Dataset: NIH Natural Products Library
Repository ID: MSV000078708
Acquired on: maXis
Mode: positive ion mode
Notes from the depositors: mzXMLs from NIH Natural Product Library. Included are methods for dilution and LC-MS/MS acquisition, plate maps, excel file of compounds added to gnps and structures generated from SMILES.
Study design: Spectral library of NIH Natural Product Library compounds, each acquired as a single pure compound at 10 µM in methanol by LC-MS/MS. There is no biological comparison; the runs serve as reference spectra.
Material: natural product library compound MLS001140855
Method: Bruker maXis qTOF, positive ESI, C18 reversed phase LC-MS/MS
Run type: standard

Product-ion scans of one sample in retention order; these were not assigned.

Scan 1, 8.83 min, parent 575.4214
m/z,I
575.428,100
573.890,8
573.509,8
573.431,13
573.379,12
566.476,7
464.299,12
463.301,35
429.292,7
371.155,7
367.211,6
351.188,10
333.190,8
333.154,6
306.906,7
218.921,8
174.938,6
158.960,7

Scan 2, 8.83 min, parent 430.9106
m/z,I
429.315,40
428.334,21
428.307,31
389.162,17
384.383,11
370.222,20
313.303,44
312.298,28
311.299,100
287.884,26
228.787,17
226.950,28
158.968,24
158.151,24
135.025,24

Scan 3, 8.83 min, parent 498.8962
m/z,I
496.823,38
496.592,46
496.290,36
385.211,44
354.294,41
352.110,40
351.098,36
314.085,46
296.097,41
250.957,38
249.251,47
226.948,80
184.895,48
158.967,100
151.967,37
132.984,40
126.893,57
122.109,41

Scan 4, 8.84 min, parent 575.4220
m/z,I
575.430,100
573.453,5
573.319,5
526.347,4
525.092,4
464.309,20
463.307,36
442.544,5
371.168,4
351.181,6
302.228,4
253.156,5
246.118,4
231.083,4
175.956,4
170.877,4
135.003,4
129.990,9

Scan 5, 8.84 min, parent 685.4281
m/z,I
685.437,100
683.532,7
683.426,6
653.481,8
482.252,7
413.125,6
412.968,6
409.887,6
327.305,6
243.944,8
239.097,7
226.957,13
216.912,7
196.010,9
193.951,6
177.112,6
170.045,6
129.981,6

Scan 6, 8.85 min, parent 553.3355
m/z,I
551.637,51
551.342,40
550.625,100
499.270,18
498.281,37
497.280,88
442.217,19
441.215,29
358.254,21
298.344,34
242.962,19
238.181,18
227.779,18
226.955,27
197.969,19
135.046,24
125.059,18
101.080,19

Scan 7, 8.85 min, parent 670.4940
m/z,I
670.502,100
668.772,20
668.624,18
582.855,19
558.361,45
514.302,18
446.254,31
391.290,19
365.242,21
334.124,29
330.246,19
312.298,45
311.295,71
284.270,32
283.263,69
243.944,25
135.005,20
107.965,19

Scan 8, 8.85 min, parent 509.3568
m/z,I
509.356,100
507.327,54
506.339,63
464.275,24
397.233,28
372.166,28
371.157,32
363.786,25
329.386,24
301.892,33
284.862,37
263.013,38
244.133,38
241.176,27
194.214,26
158.968,25
129.988,31
109.062,27

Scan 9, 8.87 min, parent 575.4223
m/z,I
575.428,100
573.502,4
573.412,3
483.297,4
465.314,8
464.302,10
463.305,31
463.010,3
351.181,13
304.217,4
265.096,4
257.088,4
244.893,3
212.160,4
165.101,4
159.970,3
158.962,3
130.162,3

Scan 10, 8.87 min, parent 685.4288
m/z,I
685.434,100
683.535,11
683.431,16
622.669,9
577.367,10
575.415,7
569.707,7
518.118,7
401.904,7
378.192,8
344.990,7
250.871,7
243.931,7
226.948,7
197.076,7
161.027,9
134.104,7
109.100,7

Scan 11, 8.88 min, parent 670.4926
m/z,I
670.497,100
667.779,19
559.381,17
558.374,21
446.253,27
408.981,16
390.325,16
340.363,16
334.129,16
311.296,42
284.266,22
283.261,42
265.971,20
246.099,16
243.943,15
226.950,33
158.966,16
110.953,15

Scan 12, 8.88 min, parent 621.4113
m/z,I
619.489,57
619.413,100
615.592,66
587.318,57
584.355,58
564.469,60
465.232,58
465.189,58
436.261,55
318.148,53
309.326,64
297.262,70
265.962,56
252.972,93
227.955,69
210.237,55
158.965,70
129.978,51

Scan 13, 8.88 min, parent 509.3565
m/z,I
506.778,54
506.353,43
470.342,56
469.323,41
463.297,52
421.239,32
412.199,41
371.179,81
363.961,32
341.175,42
226.957,40
216.168,57
213.010,30
209.980,45
172.126,60
171.004,37
158.973,100
129.994,57

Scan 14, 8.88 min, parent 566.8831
m/z,I
565.379,42
564.373,31
564.290,31
563.368,100
445.307,27
414.421,29
394.710,35
334.178,27
311.312,29
310.328,33
300.142,31
282.280,40
226.950,78
199.061,34
181.067,28
166.919,40
158.965,41
122.105,37

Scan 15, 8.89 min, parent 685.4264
m/z,I
685.434,100
683.437,16
681.475,9
650.609,10
518.799,10
359.030,8
358.152,8
354.114,8
303.166,8
299.167,9
297.273,8
285.000,9
230.941,11
226.953,11
206.897,9
179.099,8
158.966,15
130.160,8

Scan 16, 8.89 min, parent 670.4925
m/z,I
594.668,22
593.455,23
559.388,39
558.382,70
446.245,50
432.933,26
328.974,23
316.167,26
311.294,100
283.262,76
265.970,22
233.912,21
226.953,52
197.971,25
196.937,24
158.962,36
153.135,25
109.103,21

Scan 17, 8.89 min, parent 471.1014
m/z,I
469.377,17
371.230,10
331.165,9
330.988,10
330.174,9
294.271,10
286.037,15
265.962,9
244.164,12
237.966,11
225.155,12
218.869,15
197.977,18
184.901,9
172.115,100
164.019,10
129.990,27
116.053,19

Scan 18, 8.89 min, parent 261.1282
m/z,I
261.129,100
259.145,37
257.909,29
249.144,32
246.109,30
233.118,35
231.102,50
230.044,34
217.103,52
216.077,43
193.093,46
164.955,50
136.894,35
120.046,39

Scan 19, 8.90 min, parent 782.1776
m/z,I
778.562,77
686.496,64
561.320,55
396.928,60
363.938,65
311.298,64
287.968,53
234.908,63
231.029,65
226.954,77
202.081,77
184.893,53
122.097,100
117.006,60
109.101,54
107.971,55
107.070,59
105.903,53

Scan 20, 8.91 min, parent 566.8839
m/z,I
564.376,73
563.444,31
563.376,28
559.388,21
443.252,21
434.226,24
339.174,20
310.291,27
299.311,22
291.886,23
235.122,23
226.950,100
222.084,27
199.054,22
158.990,25
158.964,51
110.035,23
109.078,21

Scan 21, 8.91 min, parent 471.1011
m/z,I
469.388,36
469.340,18
371.898,21
357.155,16
286.018,21
284.015,16
279.893,18
268.027,19
255.225,17
203.064,17
200.864,19
175.165,17
173.116,46
172.116,100
158.960,17
157.004,21
128.138,17
116.053,76

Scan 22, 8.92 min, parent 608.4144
m/z,I
608.421,100
605.418,18
605.363,18
605.012,11
604.934,14
565.265,11
564.290,14
383.865,17
357.915,11
312.296,13
283.265,11
270.978,15
226.957,29
175.120,11
171.015,13
133.950,12
129.989,29
128.957,11

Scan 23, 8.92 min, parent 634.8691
m/z,I
456.494,12
390.165,13
362.865,16
352.839,18
343.218,15
322.272,13
311.316,15
283.263,25
232.125,12
227.946,15
226.952,100
214.976,16
189.024,13
186.847,16
158.961,41
151.970,15
139.105,17
106.966,14

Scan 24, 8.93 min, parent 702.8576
m/z,I
700.476,11
669.472,11
661.427,11
621.473,11
497.174,10
401.274,11
362.933,14
360.344,10
353.183,11
314.209,11
265.965,11
258.981,11
226.951,100
226.124,11
192.772,10
158.967,18
129.990,26
128.955,10

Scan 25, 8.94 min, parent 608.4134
m/z,I
608.422,100
606.417,10
605.820,8
605.485,9
605.428,8
576.889,8
576.387,8
542.070,7
413.268,7
328.332,8
310.313,7
271.155,8
265.978,8
265.058,7
199.964,7
135.003,11
133.985,7
132.987,7

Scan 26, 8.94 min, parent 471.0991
m/z,I
469.341,33
468.303,15
429.165,16
409.316,16
407.177,18
281.804,18
229.145,19
215.946,17
189.016,17
174.121,19
173.120,42
172.114,100
169.071,17
140.086,21
131.150,17
129.991,18
116.054,39
95.081,17

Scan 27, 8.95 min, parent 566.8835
m/z,I
564.896,22
564.390,45
563.378,60
453.230,17
282.272,18
230.929,20
228.953,18
227.963,24
226.951,100
197.977,18
179.848,18
164.042,18
159.964,18
158.965,73
157.056,18
154.085,18
129.985,18
124.088,19

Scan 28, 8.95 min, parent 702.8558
m/z,I
669.468,14
659.290,11
644.083,11
605.502,11
515.775,13
481.261,11
345.246,11
322.169,11
314.908,14
313.325,11
294.937,12
228.140,12
226.953,100
224.887,11
158.964,29
140.143,12
129.992,15
128.950,15

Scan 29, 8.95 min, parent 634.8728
m/z,I
600.424,39
587.449,34
563.397,33
548.190,36
409.187,36
374.817,33
311.931,33
311.292,42
310.867,52
307.985,40
229.076,35
227.954,41
226.951,57
213.019,33
158.967,100
129.985,32
111.045,42
106.028,34

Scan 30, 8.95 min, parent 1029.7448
m/z,I
1029.756,100
1027.739,35
969.723,37
917.629,35
858.636,36
825.370,35
501.303,40
437.867,34
351.113,36
306.127,32
305.104,52
265.965,32
259.099,40
252.890,36
243.102,40
227.960,37
226.953,66
158.961,46

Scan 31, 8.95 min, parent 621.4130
m/z,I
621.418,100
554.129,15
527.371,14
418.198,14
358.371,15
355.416,19
340.364,24
340.264,17
337.959,17
312.328,14
226.963,14
214.999,15
201.089,21
186.947,18
174.076,19
172.115,16
145.958,14
129.065,15

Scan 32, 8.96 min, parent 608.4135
m/z,I
608.420,100
606.433,8
606.396,11
605.817,7
605.468,7
605.417,6
605.267,6
564.286,7
352.746,6
315.054,7
283.263,14
282.281,8
255.222,6
199.133,6
184.893,11
174.121,6
157.089,6
129.989,11

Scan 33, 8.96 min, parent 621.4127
m/z,I
621.417,100
619.402,39
618.496,16
601.361,12
558.547,17
525.239,16
500.883,19
387.167,13
366.899,15
340.355,14
337.209,13
333.281,16
309.328,22
240.948,12
197.978,15
175.946,12
135.079,16
122.057,17

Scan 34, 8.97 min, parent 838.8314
m/z,I
792.893,15
708.055,15
673.357,15
610.459,15
525.467,15
438.326,15
362.927,30
362.866,15
359.986,17
320.949,15
298.311,15
243.942,17
234.906,18
226.953,100
221.092,15
179.032,14
173.081,19
135.827,15

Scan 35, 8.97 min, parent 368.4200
m/z,I
356.182,29
324.325,74
323.217,76
319.094,19
305.194,100
297.119,77
295.204,73
294.125,61
284.336,74
283.260,31
282.287,68
282.182,52
124.115,66

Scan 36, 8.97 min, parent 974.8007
m/z,I
906.644,12
778.799,12
649.119,12
639.123,12
574.717,12
487.112,12
485.892,13
480.838,12
473.113,13
447.904,14
430.916,24
420.902,12
362.935,29
324.890,12
314.305,17
294.934,18
226.955,100
129.983,13

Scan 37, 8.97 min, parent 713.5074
m/z,I
711.040,69
603.369,69
530.365,82
405.227,87
371.154,72
366.899,70
362.915,74
353.262,85
306.890,69
304.989,67
265.959,84
247.057,80
228.944,67
181.952,74
178.117,100
178.009,70
155.050,72
129.985,87

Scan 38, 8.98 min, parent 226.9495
m/z,I
211.136,49
210.127,46
210.104,41
209.200,40
209.106,71
199.129,62
198.111,100
197.114,57
196.103,41
195.092,47
183.101,59
180.078,40
169.077,51
168.079,39
166.071,45
155.060,44
142.072,43
107.082,42

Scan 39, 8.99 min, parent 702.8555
m/z,I
700.944,15
700.555,14
669.983,16
619.412,17
434.299,17
430.905,15
286.132,14
275.158,15
273.076,14
260.133,17
242.960,23
227.957,22
226.952,100
207.132,15
196.061,16
158.993,16
158.965,77
133.083,20

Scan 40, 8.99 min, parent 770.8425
m/z,I
738.461,13
705.394,12
579.282,13
382.856,11
362.931,20
302.159,11
298.916,11
294.941,14
291.193,11
271.900,14
232.071,11
226.954,100
194.993,11
181.078,11
162.070,11
159.966,12
158.965,22
108.077,11

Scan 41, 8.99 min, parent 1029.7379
m/z,I
1029.753,100
1027.780,27
1026.773,29
668.305,25
566.887,28
420.824,25
354.913,25
351.109,83
333.094,40
305.102,47
299.198,25
269.075,33
265.956,25
261.110,36
226.951,34
213.028,25
158.963,33
145.190,24

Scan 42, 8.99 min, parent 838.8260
m/z,I
835.574,13
609.820,14
498.896,16
430.924,17
362.929,49
362.771,13
361.899,12
294.948,14
283.049,15
247.085,15
231.926,13
226.952,100
226.855,15
218.919,13
173.083,13
158.963,21
156.984,12
123.106,13

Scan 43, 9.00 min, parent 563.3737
m/z,I
563.377,100
561.391,19
560.541,18
528.313,15
472.395,14
453.205,14
371.264,14
358.142,17
357.155,14
317.982,18
281.294,13
226.951,68
225.945,16
198.196,18
180.960,14
158.962,32
129.995,14
107.965,13

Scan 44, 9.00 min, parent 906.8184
m/z,I
875.119,14
498.906,26
432.909,13
430.910,35
429.297,12
420.891,15
363.939,12
362.921,28
300.084,15
283.265,29
265.963,18
239.096,14
227.946,21
226.954,100
221.092,12
216.939,13
158.965,20
107.969,14

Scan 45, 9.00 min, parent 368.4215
m/z,I
368.427,100
350.208,30
348.178,18
344.023,27
326.129,8
324.338,20
310.348,27
284.135,8
284.000,15
283.146,8
272.143,10
234.915,12
224.228,20
162.912,25
137.942,26
124.999,9
124.943,32
111.087,26

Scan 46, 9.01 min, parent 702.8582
m/z,I
700.459,12
537.512,11
464.315,12
386.905,11
362.943,18
360.228,11
353.101,11
334.190,11
273.099,11
247.908,12
226.952,100
195.952,11
181.081,11
163.874,10
158.965,28
143.113,10
137.125,10
109.102,12

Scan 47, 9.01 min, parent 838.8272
m/z,I
705.400,9
642.282,10
604.411,9
430.921,9
425.434,14
401.937,9
379.251,11
362.926,35
352.899,12
311.303,10
294.943,19
294.241,10
279.092,9
268.964,9
226.952,100
163.042,10
158.964,26
155.073,9

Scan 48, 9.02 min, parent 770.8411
m/z,I
768.983,12
460.335,12
366.979,11
362.930,13
356.092,12
345.254,12
336.227,12
315.913,11
294.937,25
265.959,14
243.951,14
226.953,100
180.174,14
161.984,12
161.091,13
158.967,17
149.128,11
108.078,18

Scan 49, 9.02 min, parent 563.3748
m/z,I
563.379,100
561.515,13
561.399,42
561.336,14
533.505,14
515.324,12
463.243,15
434.161,12
424.117,13
335.943,17
327.093,13
294.954,18
281.288,25
226.953,73
226.745,13
226.119,18
158.963,45
135.005,13

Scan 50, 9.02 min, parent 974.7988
m/z,I
971.658,17
635.872,17
634.876,20
430.998,18
430.920,27
375.932,17
362.933,24
294.944,29
281.938,21
266.990,17
247.032,22
227.954,17
226.953,100
216.927,19
176.057,18
175.967,22
158.967,44
130.925,17

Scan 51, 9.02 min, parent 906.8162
m/z,I
501.979,20
432.925,17
430.919,32
429.079,19
385.208,19
362.923,38
341.016,25
311.302,22
294.941,32
283.262,17
267.110,16
262.872,18
228.942,28
226.952,100
158.964,25
158.961,32
147.066,17
103.081,19

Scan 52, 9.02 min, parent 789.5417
m/z,I
787.578,25
785.552,32
781.196,26
497.761,26
439.156,25
374.999,24
362.928,32
279.089,54
265.947,26
261.082,35
243.946,43
242.925,26
233.082,33
226.951,60
189.057,33
158.968,100
125.101,37
123.942,27

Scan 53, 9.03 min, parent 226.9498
m/z,I
225.138,44
212.138,52
209.105,41
197.112,100
196.109,61
195.091,41
186.119,42
184.100,51
183.094,52
182.085,41
169.097,56
169.071,61
168.087,52
158.958,63
158.104,49
157.090,68
143.068,58
121.087,45

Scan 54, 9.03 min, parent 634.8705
m/z,I
609.374,12
563.372,15
546.413,11
521.328,12
490.439,14
430.966,12
362.930,14
310.310,12
298.913,12
283.257,15
282.276,12
253.157,12
226.953,100
226.868,11
213.197,14
158.964,54
136.087,12
101.096,12

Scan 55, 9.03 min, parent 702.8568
m/z,I
700.856,9
700.436,9
670.010,9
669.946,14
668.337,10
525.125,8
448.060,8
430.929,12
364.939,11
362.927,22
359.866,8
298.982,9
269.069,8
252.875,9
226.953,100
158.964,26
135.081,10
122.094,8

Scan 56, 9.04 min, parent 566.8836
m/z,I
565.346,32
564.390,38
563.381,59
384.381,24
281.301,21
253.128,19
240.232,19
227.957,24
226.950,81
191.115,23
172.006,26
162.019,26
158.965,100
158.016,18
143.926,26
128.136,19
123.075,19
122.092,23

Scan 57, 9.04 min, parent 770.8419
m/z,I
655.551,11
589.411,19
437.873,11
434.892,22
433.204,12
420.918,13
417.215,15
371.163,11
362.924,35
352.885,11
320.871,13
292.925,12
265.966,12
226.952,100
216.927,11
173.114,13
158.963,29
107.994,15

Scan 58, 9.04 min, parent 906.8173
m/z,I
904.850,11
903.526,9
592.556,10
430.915,44
420.931,12
365.159,9
362.926,22
355.073,13
312.311,9
294.946,12
286.741,11
265.958,15
245.155,9
226.953,100
199.130,9
197.882,12
158.964,33
129.986,10

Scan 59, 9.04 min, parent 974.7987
m/z,I
909.566,10
770.850,8
566.880,8
499.819,10
465.221,8
446.894,8
437.198,9
430.916,50
362.931,24
327.194,9
323.060,8
294.941,10
264.932,10
242.926,10
227.852,9
226.954,100
158.965,15
106.952,8

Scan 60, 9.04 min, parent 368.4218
m/z,I
368.421,100
366.019,26
326.334,16
325.328,23
324.333,21
309.133,17
301.230,13
265.136,24
249.154,25
243.118,29
184.896,4
170.106,27
149.130,30
124.122,19
